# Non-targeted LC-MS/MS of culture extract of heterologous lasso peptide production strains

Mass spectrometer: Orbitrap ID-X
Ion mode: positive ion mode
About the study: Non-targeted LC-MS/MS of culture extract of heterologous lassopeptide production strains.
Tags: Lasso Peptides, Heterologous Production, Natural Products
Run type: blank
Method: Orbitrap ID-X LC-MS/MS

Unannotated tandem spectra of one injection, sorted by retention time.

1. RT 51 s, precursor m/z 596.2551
260.1248 100
86.0598 30
171.0770 14
143.0801 6
319.6915 6
126.1373 5

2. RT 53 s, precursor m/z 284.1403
130.0661 100
138.0796 16
132.0819 16
125.0717 7
70.0655 7
137.0714 7
98.0610 6
89.0602 6
284.1426 6
109.0766 5

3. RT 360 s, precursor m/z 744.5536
603.5463 100
95.0863 12
135.1179 8
690.4772 6
158.0019 6
158.0755 6
126.1368 5

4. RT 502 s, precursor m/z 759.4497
759.4515 100
492.7094 10
244.9450 10
139.8374 9
113.1285 6

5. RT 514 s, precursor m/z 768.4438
768.4459 100
551.2978 13
218.9832 10
99.8548 7
93.1265 5

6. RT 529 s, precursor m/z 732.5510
591.5463 100
89.0608 18
95.0868 12
133.0871 10
109.1025 10
97.1024 6
83.0867 5
123.1182 5
101.9741 4
165.8323 4

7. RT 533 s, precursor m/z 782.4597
782.4627 100
664.3530 14
582.3427 13
462.3644 8
283.1750 7

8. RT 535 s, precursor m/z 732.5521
591.5460 100
89.0609 30
133.0879 21
95.0869 14
109.1025 8
97.1021 7
87.0452 6
432.4409 5
446.6781 5
709.3788 4

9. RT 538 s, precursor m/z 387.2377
115.0873 100
70.0654 48
116.0714 11
84.0812 9
69.0703 7
86.0968 4
387.2405 4
351.3052 3
141.0667 3
158.0822 2

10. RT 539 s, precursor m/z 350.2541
171.1199 100
133.1041 82
115.0935 77
143.0885 56
105.0727 45
87.0622 29
135.0833 20
91.0206 18
109.0314 16
156.1200 9

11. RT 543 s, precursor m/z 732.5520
591.5465 100
89.0609 26
133.0880 17
95.0868 10
97.1023 7
83.0864 7
109.1026 7
135.1186 5
606.3839 4

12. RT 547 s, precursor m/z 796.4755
796.4720 100
596.3589 12
678.3636 11
537.4868 10
454.1526 7
514.2656 4
538.4907 4
479.2534 4
329.0656 4
383.2147 3

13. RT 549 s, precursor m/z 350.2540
171.1199 100
133.1042 91
115.0936 83
143.0885 68
105.0728 46
135.0835 22
87.0623 22
91.0207 16
109.0314 16
107.0522 10

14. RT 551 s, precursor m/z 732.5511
591.5461 100
89.0609 32
133.0880 18
95.0868 12
97.1021 7
109.1024 6
123.1177 6
547.3414 6
87.0452 5
177.1142 4

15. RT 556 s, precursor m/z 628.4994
89.0601 100
133.0868 60
415.2589 30
177.1138 10
87.0444 8
371.2305 5
596.3797 5
339.3862 5
105.0665 5

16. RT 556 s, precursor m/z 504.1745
440.1553 100
458.1635 47
435.1501 41
257.0627 22
271.0783 19
417.1397 18
463.1701 13
481.1585 9
397.1145 8
422.1486 7

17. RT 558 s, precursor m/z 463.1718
440.1606 100
435.1554 61
458.1714 46
417.1445 18
397.1170 12
463.1762 11
297.1331 8
422.1534 8
217.0694 6
203.0538 6

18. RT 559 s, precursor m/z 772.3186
749.3063 100
631.5688 68
767.3120 19
731.2953 19
634.3525 11
155.1486 9
200.1867 9
126.9023 9
125.1135 7
131.0164 7

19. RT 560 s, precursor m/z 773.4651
773.4659 100
632.5738 30
419.1812 13
750.3007 11
519.0089 5
240.1692 5
439.9561 5
529.2734 4
153.0809 3
109.1019 3

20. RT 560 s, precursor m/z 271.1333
271.1341 100
225.1282 85
253.1234 82
201.0917 32
229.0869 26
197.1330 25
147.0804 14
210.1049 14
201.1270 11
256.1098 9

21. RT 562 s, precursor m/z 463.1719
440.1573 100
435.1519 65
458.1673 46
417.1424 19
397.1147 15
463.1735 13
203.0521 11
395.0998 8
422.1480 7
297.1314 7

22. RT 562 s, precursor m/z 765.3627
627.3524 100
743.3294 29
459.1648 29
725.3194 24
417.1403 19
388.9453 18
416.1564 18
440.1573 14
557.1325 14
435.1512 13

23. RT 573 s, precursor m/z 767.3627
629.3596 100
418.1600 62
745.3391 32
437.1555 26
461.1696 19
246.0933 18
436.1695 17
441.1768 17
419.1435 17
400.1490 15

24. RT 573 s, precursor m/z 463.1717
417.1395 100
440.1552 97
435.1497 42
397.1130 41
422.1453 31
399.1294 28
189.0356 17
379.1021 13
458.1648 10
395.0967 9

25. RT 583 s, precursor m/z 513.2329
209.1191 100
237.1144 90
89.0601 37
133.0867 23
203.0572 12
153.0558 10
327.2029 9
293.1767 8
328.2068 8
83.0495 7

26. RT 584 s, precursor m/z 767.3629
629.3555 100
418.1571 56
437.1520 44
419.1420 43
401.1307 36
745.3378 30
400.1487 29
232.0766 28
311.0259 24
441.1741 21

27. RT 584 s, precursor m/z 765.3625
627.3553 100
417.1417 77
399.1320 56
725.3232 52
459.1667 49
707.3111 38
743.3337 35
435.1515 33
388.9480 22
416.1536 18

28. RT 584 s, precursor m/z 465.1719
232.0763 100
218.0605 87
311.0257 51
442.1577 44
299.0258 30
219.0683 29
419.1422 29
437.1520 29
401.1311 26
424.1475 25

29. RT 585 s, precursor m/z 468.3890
89.0601 100
133.0867 61
283.1785 51
239.1511 27
177.1139 14
235.0763 12
234.0716 10
445.1578 9
221.0596 8
195.1239 7

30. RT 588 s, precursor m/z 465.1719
385.2921 100
232.0754 53
218.0598 46
437.1494 34
311.0242 26
460.1650 21
219.0675 19
299.0247 13
442.1542 12
246.0911 12

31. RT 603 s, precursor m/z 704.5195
563.5153 100
89.0610 34
133.0881 20
95.0869 13
81.0710 11
109.1028 7
83.0867 6
294.2853 5
177.1152 5
547.3437 5

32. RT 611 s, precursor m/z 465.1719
218.0602 100
437.1508 75
297.0096 70
204.0446 67
311.0251 38
205.0523 35
419.1411 31
285.0096 29
131.0001 26
325.0403 23

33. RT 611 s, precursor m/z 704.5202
563.5139 100
89.0608 19
95.0868 14
133.0878 10
81.0709 9
83.0866 7
109.1027 6
294.2847 6
121.1029 5
97.1025 4

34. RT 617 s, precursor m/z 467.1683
220.0565 100
299.0064 74
206.0407 66
403.1277 59
421.1396 49
287.0063 32
313.0221 29
207.0484 29
439.1483 27
169.0325 21

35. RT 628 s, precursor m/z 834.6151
89.0601 100
133.0868 94
635.3916 34
177.1133 26
834.6076 11
221.1396 8
191.0744 7
566.5428 7
591.3772 7
118.8870 5

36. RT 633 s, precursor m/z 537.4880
282.2821 100
95.0860 38
537.4940 37
281.2981 35
299.3088 34
81.0702 32
109.1018 19
83.0859 17
97.1017 14
71.0858 14

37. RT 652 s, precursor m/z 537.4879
282.2803 100
281.2963 34
299.3070 32
95.0854 6
81.0697 5
537.4860 3
109.1011 3
83.0854 3
89.0597 2
71.0854 2

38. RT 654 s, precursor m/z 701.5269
117.0927 100
87.0452 97
115.0771 74
175.1358 63
233.1792 49
89.0610 34
99.0818 27
97.0661 26
157.1249 25
133.0880 24

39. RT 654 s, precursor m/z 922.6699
133.0868 100
723.4445 30
177.1136 27
922.6761 22
175.0977 9
221.1406 9
131.0712 8
117.0914 5
635.3911 4
353.2196 3

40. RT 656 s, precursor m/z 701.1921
117.0927 100
87.0452 92
115.0771 77
175.1357 68
233.1789 60
99.0819 43
89.0610 32
97.0661 26
157.1249 23
101.0976 19

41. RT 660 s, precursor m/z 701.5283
117.0925 100
87.0451 92
115.0769 79
89.0608 64
175.1356 54
133.0877 46
233.1789 44
99.0817 35
97.0660 29
157.1246 25

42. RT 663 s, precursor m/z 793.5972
89.0602 100
133.0868 77
134.0903 26
90.0636 25
594.3740 21
593.3711 17
177.1137 16
87.0445 15
793.6024 13
135.0917 10

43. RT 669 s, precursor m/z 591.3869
89.0601 100
195.1243 71
133.0868 43
351.2158 36
350.2120 32
196.1275 12
553.1324 12
139.0839 10
564.5941 10
294.1454 10

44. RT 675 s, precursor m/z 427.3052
427.3033 100
231.0838 18
386.1812 12
89.0593 4
369.2956 2
362.9635 2
175.9849 2

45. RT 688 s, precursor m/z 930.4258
885.3665 100
119.0848 51
767.2885 32
689.2418 24
807.3201 22
649.2111 19
571.1642 12
729.2737 7
377.0550 7
611.1960 5

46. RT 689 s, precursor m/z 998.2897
355.0697 100
359.0282 50
299.0619 41
285.0099 39
429.0893 30
371.1011 29
281.0513 15
149.0443 14
341.0180 13
223.0635 12

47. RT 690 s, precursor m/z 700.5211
89.0609 100
133.0879 65
105.0019 44
459.2890 26
177.1151 16
87.0452 15
311.3010 9
205.1109 8
487.2819 7
415.2604 5

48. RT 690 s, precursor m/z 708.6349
89.0609 100
327.2074 74
133.0880 68
495.2753 33
551.3397 20
177.1152 14
708.6428 14
439.2118 12
607.4032 12
663.4673 11

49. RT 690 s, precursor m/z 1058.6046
237.1122 100
293.1754 52
209.1173 35
238.1159 29
294.1784 21
732.4028 18
210.1211 9
1042.5876 9
181.0493 8
731.4012 7

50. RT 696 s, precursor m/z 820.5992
89.0601 100
133.0867 89
635.3914 30
177.1133 18
221.1408 7
175.0981 6
131.0708 4
117.0918 4
371.2292 4
283.1790 3

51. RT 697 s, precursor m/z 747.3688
385.1863 100
89.0610 16
133.0880 10
385.1245 5
385.0983 3
548.3469 2
87.0453 2

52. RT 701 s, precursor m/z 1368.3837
355.0695 100
359.0280 52
299.0619 43
285.0096 40
429.0891 34
281.0513 20
341.0179 20
371.1017 18
149.0444 15
225.0426 15

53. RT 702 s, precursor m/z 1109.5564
385.1786 100
747.3661 68
1109.5541 20
386.1809 2
752.5244 2

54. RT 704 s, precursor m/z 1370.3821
355.0693 100
359.0279 59
285.0098 49
299.0619 49
356.0697 42
429.0882 30
149.0448 26
281.0511 24
371.1008 21
357.0667 21

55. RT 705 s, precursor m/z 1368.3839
355.0696 100
359.0282 62
299.0619 47
285.0098 44
429.0890 36
281.0513 22
371.1013 21
341.0184 20
149.0445 20
225.0425 15

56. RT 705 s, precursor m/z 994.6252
237.1129 100
293.1755 56
209.1177 35
219.1749 22
809.4083 12
865.4778 11
753.3629 10
643.3443 10
890.5713 9
385.1798 8

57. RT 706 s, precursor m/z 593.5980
310.3120 100
309.3279 32
327.3385 29
593.6002 5
385.1815 3
338.3430 2

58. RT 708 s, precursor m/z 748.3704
386.1897 100
385.1868 97
89.0610 17
133.0880 9
386.1289 5
385.1251 4
386.1034 3
385.0982 3
363.2039 3
134.0915 2

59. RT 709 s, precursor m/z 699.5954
105.0020 100
699.5913 26
429.3112 17
85.1023 13
97.1025 10
89.0608 8
83.0864 7
111.1184 7
89.0064 6
133.0878 4

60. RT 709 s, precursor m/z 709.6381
89.0609 100
461.2409 68
133.0879 65
496.2786 58
552.3429 46
327.2082 40
608.4058 36
664.4704 33
495.2752 28
328.2114 22

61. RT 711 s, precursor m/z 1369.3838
355.0693 100
359.0274 55
285.0098 51
299.0617 47
356.0700 34
429.0881 30
341.0177 22
149.0447 22
281.0511 21
371.1009 20

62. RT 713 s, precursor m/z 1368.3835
355.0695 100
359.0281 56
285.0099 46
299.0620 45
429.0894 32
371.1009 23
281.0512 21
341.0182 19
149.0445 18
268.9788 14

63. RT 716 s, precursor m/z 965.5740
965.5771 100
259.1699 22
385.1787 17
444.1765 15
610.2271 13
913.2933 11
203.1079 11
423.4881 10
560.6796 10
384.0914 10

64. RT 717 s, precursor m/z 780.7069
509.4612 100
521.4620 78
495.4454 72
549.4935 63
535.4767 59
507.4451 39
95.0860 26
109.1017 22
123.1177 20
563.5087 16

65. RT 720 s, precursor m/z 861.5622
385.1787 100
273.1802 69
861.5594 33
499.3727 27
635.3671 15
271.1645 6
633.3527 6
273.2142 3

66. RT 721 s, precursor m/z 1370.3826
357.0690 100
355.0707 88
299.0628 74
356.0723 58
285.0117 49
360.0314 46
359.0286 44
361.0264 42
358.0695 41
149.0449 38

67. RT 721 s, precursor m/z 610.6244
282.2795 100
310.3109 99
299.3062 41
565.5671 39
281.2957 38
327.3372 38
309.3268 37

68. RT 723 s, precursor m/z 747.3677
385.1862 100
89.0609 14
133.0880 8
385.1244 5
385.0981 3
548.3463 2

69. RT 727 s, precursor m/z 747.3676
385.1862 100
89.0609 16
133.0880 9
385.1244 4
385.0978 3
548.3467 2
177.1152 2

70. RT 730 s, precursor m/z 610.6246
310.3109 100
282.2795 99
299.3063 43
565.5675 41
309.3269 40
281.2957 40
327.3373 40

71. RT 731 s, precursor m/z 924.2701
355.0696 100
359.0282 44
285.0099 36
299.0620 33
429.0886 31
371.1013 28
341.0179 19
281.0516 19
223.0636 15
149.0447 13

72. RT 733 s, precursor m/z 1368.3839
355.0697 100
359.0283 59
285.0101 52
299.0620 49
429.0896 28
281.0514 26
341.0180 24
149.0444 19
371.1012 18
268.9785 17

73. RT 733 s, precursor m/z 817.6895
817.6962 100
545.4598 14
523.4771 11
561.4550 9
295.2274 8
575.4702 6
95.0860 4
559.4752 4
589.4851 4
341.2717 3

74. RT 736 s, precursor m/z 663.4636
663.4716 100
495.2708 36
551.3344 18
439.2085 17
607.3970 11
383.1457 8
327.0815 2
89.0598 1
133.0859 1

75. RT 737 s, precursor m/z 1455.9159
587.5477 100
588.5511 66
892.3559 17
891.3524 12

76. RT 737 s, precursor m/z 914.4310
870.3749 100
119.0851 67
752.2978 13
120.0885 13
226.9869 11
634.2209 9
385.1789 9
674.2510 9
341.1301 8
263.0833 7

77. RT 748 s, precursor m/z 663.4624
663.4630 100
495.2648 67
439.2027 32
551.3273 32
607.3899 21
383.1403 12
327.0774 4
89.0590 2

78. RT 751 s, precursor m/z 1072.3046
355.0705 100
356.0712 56
359.0291 51
285.0106 46
299.0630 45
429.0882 26
360.0301 24
300.0630 23
430.0907 22
341.0189 22

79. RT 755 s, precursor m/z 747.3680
385.1856 100
89.0608 17
133.0878 11
385.1243 4
385.0977 3
548.3453 3
87.0452 2
90.0643 2

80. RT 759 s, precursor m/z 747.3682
385.1862 100
89.0609 16
133.0880 9
385.1245 4
385.0978 3
134.0914 2
548.3466 2

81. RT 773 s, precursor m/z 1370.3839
355.0706 100
359.0294 58
285.0108 57
299.0627 46
356.0717 37
429.0916 28
149.0448 23
357.0677 23
371.1022 22
341.0189 21

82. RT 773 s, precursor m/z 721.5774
397.2826 100
385.1865 11
347.2978 6
386.1898 4
397.2209 4

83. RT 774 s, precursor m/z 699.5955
105.0026 100
429.3149 15
104.9937 15
97.1031 10
85.1028 10
83.0872 7
89.0073 6
357.2909 5
111.1193 5
83.0809 2

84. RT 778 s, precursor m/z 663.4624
663.4638 100
495.2653 61
439.2030 32
551.3278 31
607.3907 15
383.1409 13
327.0771 3
89.0592 2
551.2305 1

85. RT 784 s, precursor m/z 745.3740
383.1917 100
385.1869 43
105.0020 10
142.9408 6
383.1316 4
383.1058 3
700.6086 2

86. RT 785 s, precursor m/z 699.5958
105.0026 100
429.3150 15
104.9937 15
97.1031 10
85.1029 9
83.0872 7
89.0074 5
111.1192 5
357.2907 3

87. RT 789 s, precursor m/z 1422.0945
685.4349 100
686.4384 89
760.6490 24
759.6456 22

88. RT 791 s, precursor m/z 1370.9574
663.4523 100
495.2653 88
551.3277 66
607.3904 65
439.2033 21
708.5092 18
383.1405 5
355.0697 4
327.0776 3
285.0099 2

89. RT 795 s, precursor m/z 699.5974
105.0020 100
429.3121 14
85.1023 10
97.1025 9
83.0866 7
89.0067 5
111.1184 5
699.6024 4
357.2890 4

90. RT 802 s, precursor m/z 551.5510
282.2803 100
296.2960 90
295.3120 85
313.3226 60
281.2964 17
299.3068 13
551.5522 11
268.2646 9
310.3118 9
383.1863 4

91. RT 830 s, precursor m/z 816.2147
355.0692 100
356.0696 69
299.0617 60
285.0097 40
221.0842 39
149.0443 33
300.0623 28
281.0515 27
239.0945 25
359.0289 19

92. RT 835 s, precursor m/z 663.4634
663.4644 100
495.2656 35
439.2034 18
551.3284 17
607.3910 9
383.1408 7
327.0782 2
89.0593 1
439.1349 1

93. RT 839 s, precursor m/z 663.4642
663.4637 100
495.2650 24
551.3276 12
439.2030 11
607.3907 6
383.1404 5
89.0591 1
327.0785 1
551.2310 1

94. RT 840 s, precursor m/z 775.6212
775.6209 100
707.4924 45
89.0596 9
385.1828 9
133.0850 8
756.0635 6
192.0697 5
240.0594 5

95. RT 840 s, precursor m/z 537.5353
282.2804 100
281.2964 33
299.3070 32
537.5370 4
401.1546 4
